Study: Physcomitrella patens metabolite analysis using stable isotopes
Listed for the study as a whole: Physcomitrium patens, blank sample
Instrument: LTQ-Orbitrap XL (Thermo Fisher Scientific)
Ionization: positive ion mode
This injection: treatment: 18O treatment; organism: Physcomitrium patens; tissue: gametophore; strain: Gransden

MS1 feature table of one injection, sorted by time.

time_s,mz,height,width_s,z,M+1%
2099,186.956,1.2e5,198,-,-
2116,390.267,2.1e4,278,-,-
2119,432.238,4.5e4,12,1,26
2119,404.207,3.0e4,12,1,27
2119,418.223,2.6e4,12,1,24
2119,387.180,2.0e4,12,-,-
2131,273.254,1.7e5,21,1,15
2131,259.238,6.1e4,21,1,17
2131,291.195,2.5e4,12,-,-
2131,293.200,2.1e4,12,-,-
2131,250.178,2.1e4,19,-,-
2133,199.133,2.2e4,14,-,-
2138,302.269,4.7e4,12,1,18
2138,348.326,3.6e4,9,1,20
2138,316.284,3.0e4,14,1,15
2138,638.439,2.2e4,46,1,31
2140,295.227,1.7e4,234,-,-
2142,241.074,3.2e4,19,-,-
2155,418.298,2.5e4,308,-,-
2160,291.196,3.4e4,12,1,22
2160,293.200,2.7e4,12,1,21
2167,332.316,3.2e4,10,1,19
2167,272.222,1.7e4,15,-,-
2170,398.267,2.2e4,15,1,19
2175,694.401,8.0e4,10,1,33
2175,404.319,5.2e4,188,-,-
2175,677.374,5.1e4,13,1,30
2175,659.364,2.1e4,10,-,-
2177,539.321,1.8e4,10,-,-
2188,390.303,3.4e4,152,1,20
2195,539.322,4.8e4,11,1,28
2195,694.401,2.5e4,11,-,-
2200,105.070,5.3e4,8,-,-
2202,404.197,3.2e4,15,1,17
2202,404.225,2.3e4,14,-,-
2202,249.201,1.9e4,19,-,-
2204,267.123,1.6e5,14,1,11
2204,105.070,1.2e5,10,1,8
2204,811.309,1.2e5,14,1,46
2204,281.102,1.1e5,12,1,19
2204,409.162,9.4e4,21,1,24
2204,471.249,8.9e4,10,1,23
2204,795.335,7.7e4,12,1,56
2204,425.136,7.5e4,19,1,24
2204,241.567,7.5e4,12,2,27
2204,804.395,5.1e4,12,1,47
2204,498.260,4.1e4,21,1,27
2204,221.053,2.2e4,12,-,-
2204,487.244,2.2e4,21,-,-
2204,263.091,2.1e4,10,-,-
2204,414.140,1.9e4,10,-,-
2206,652.406,1.4e5,12,1,34
2206,369.170,1.2e5,12,1,20
2206,460.269,6.2e4,14,1,29
2206,121.065,6.1e4,12,-,-
2206,233.580,4.7e4,14,2,33
2206,387.190,3.8e4,8,1,22
2206,387.171,3.7e4,14,-,-
2206,486.097,3.4e4,12,-,-
2206,404.219,3.2e4,14,-,-
2206,350.290,2.8e4,21,1,22
2206,387.167,2.8e4,12,1,20
2206,457.233,2.7e4,12,1,26
2206,404.193,2.5e4,14,1,22
2206,487.106,2.3e4,12,-,-
2206,446.217,2.2e4,10,1,31
2206,445.233,2.1e4,24,-,-
2206,127.039,2.1e4,10,-,-
2206,115.112,1.9e4,21,-,-
2206,147.065,1.8e4,12,-,-
2208,271.188,1.1e5,24,1,17
2208,387.197,3.1e4,14,-,-
2208,387.192,2.8e4,14,1,30
2208,387.161,2.8e4,14,1,23
2208,404.187,2.2e4,14,-,-
2208,249.215,2.1e4,14,-,-
2208,249.196,1.9e4,19,-,-
2210,173.154,9.8e4,21,-,-
2210,249.213,2.7e4,21,-,-
2210,336.275,2.7e4,21,-,-
2210,249.199,2.2e4,14,-,-
2216,158.154,7.1e4,16,-,-
2219,205.107,2.0e4,60,-,-
2229,549.080,3.3e4,10,-,-
2229,767.502,1.8e4,13,1,35
2237,448.291,3.9e4,16,1,22
2240,958.646,1.1e5,384,1,57
2242,941.620,3.5e4,293,-,-
2245,371.327,2.9e4,14,-,-
2248,656.413,2.4e4,86,1,35
2256,432.238,8.7e4,13,1,25
2256,599.410,7.6e4,19,1,38
2256,603.418,6.1e4,19,1,40
2256,418.222,5.9e4,16,1,25
2256,404.207,3.8e4,13,-,-
2259,387.180,1.4e5,13,1,19
2259,780.570,2.5e4,302,-,-
2259,942.623,1.9e4,284,-,-
2261,621.376,4.8e4,93,1,42
2264,634.408,2.1e4,53,1,41
2267,172.170,2.7e4,21,-,-
2269,518.324,1.7e5,13,1,27
2269,307.206,1.8e4,13,-,-
2272,330.337,1.7e5,13,1,20
2272,363.293,1.8e4,214,-,-
2274,779.567,5.3e4,309,-,-
2274,542.324,3.4e4,13,1,28
2282,286.311,2.0e4,16,-,-
2290,346.332,3.9e4,10,1,20
2290,311.185,1.8e4,13,-,-
2293,524.371,2.5e4,38,1,29
2295,617.514,5.5e4,334,1,43
2295,257.193,1.7e4,118,-,-
2301,661.379,4.0e4,14,1,31
2301,307.206,2.5e4,14,-,-
2303,696.417,1.1e5,14,1,35
2303,679.390,9.3e4,14,1,31
2303,499.327,2.1e4,11,1,23
2303,432.238,1.7e4,17,1,29
2306,518.324,5.3e4,30,1,29
2306,542.324,1.7e4,14,-,-
2309,720.416,3.0e4,11,1,32
2309,703.390,2.4e4,11,1,40
2312,1134.012,1.6e5,42,3,152
2315,264.217,2.0e4,17,-,-
2318,851.011,3.4e4,42,2,68
2318,850.760,2.0e4,47,2,137
2320,1133.678,7.7e4,45,-,-
2320,494.324,2.2e4,14,-,-
2320,852.013,1.7e4,34,-,-
2323,344.316,2.3e4,14,-,-
2329,223.096,2.2e4,17,-,-
2340,1160.385,2.4e4,25,2,196
2340,327.008,2.2e4,19,-,-
2340,1162.138,2.1e4,36,1,27
2340,329.005,1.9e4,19,-,-
2343,316.285,2.4e4,14,-,-
2346,102.092,1.6e5,16,-,-
2346,1160.636,4.0e4,27,2,118
2346,720.416,2.0e4,14,-,-
2348,696.417,2.9e4,14,1,36
2348,679.390,1.9e4,11,1,50
2351,506.332,1.8e4,14,-,-
2354,471.295,1.7e4,14,-,-
2359,478.293,5.8e4,14,1,25
2362,404.319,6.5e4,219,-,-
2365,376.288,5.5e4,230,-,-
2365,357.246,5.1e4,46,1,19
2367,393.286,5.6e4,16,1,21
2367,376.260,3.3e4,16,1,19
2367,421.317,2.5e4,16,-,-
2376,275.201,3.1e4,16,1,19
2395,655.390,1.1e5,14,1,36
2395,637.380,5.0e4,14,1,36
2395,493.337,2.5e4,14,1,26
2395,475.327,1.8e4,14,-,-
2397,672.417,1.0e5,14,1,31
2400,390.303,7.0e4,179,-,-
2400,478.293,3.0e4,11,-,-
2406,749.520,5.5e4,196,-,-
2408,359.261,7.7e4,348,-,-
2408,477.781,1.7e4,83,2,39
2411,226.155,2.3e4,123,-,-
2414,288.253,1.2e5,16,1,16
2414,601.414,8.6e4,13,1,36
2414,599.410,7.2e4,16,1,44
2416,638.439,3.3e4,35,-,-
2416,605.422,2.3e4,13,1,45
2416,978.615,1.7e4,138,-,-
2424,381.243,1.7e4,166,-,-
2435,790.523,1.2e5,62,1,43
2440,119.085,6.9e4,7,-,-
2440,515.275,4.0e4,18,1,27
2440,473.265,3.1e4,18,1,26
2440,432.223,1.8e4,16,-,-
2442,531.274,8.8e4,11,1,30
2442,165.076,8.0e4,11,-,-
2442,860.458,7.4e4,11,1,56
2442,488.301,6.9e4,16,1,27
2442,453.167,6.9e4,18,1,23
2442,397.201,6.5e4,11,1,25
2442,295.118,5.8e4,11,1,17
2442,526.291,5.1e4,18,1,30
2442,255.582,4.9e4,11,2,16
2442,851.398,4.8e4,11,1,55
2442,247.596,3.0e4,11,-,-
2442,508.269,2.1e4,18,1,37
2442,514.128,1.9e4,11,1,54
2442,256.227,1.9e4,24,-,-
2444,299.149,1.4e5,11,1,13
2444,437.193,1.0e5,18,1,21
2444,281.138,9.6e4,13,1,15
2444,867.372,9.6e4,11,1,52
2444,499.280,7.2e4,11,1,28
2444,135.080,5.7e4,11,-,-
2444,485.265,4.9e4,201,1,21
2444,1346.835,1.8e4,13,1,92
2447,415.198,1.9e4,16,-,-
2449,217.180,1.1e5,17,1,11
2449,111.117,2.9e4,17,-,-
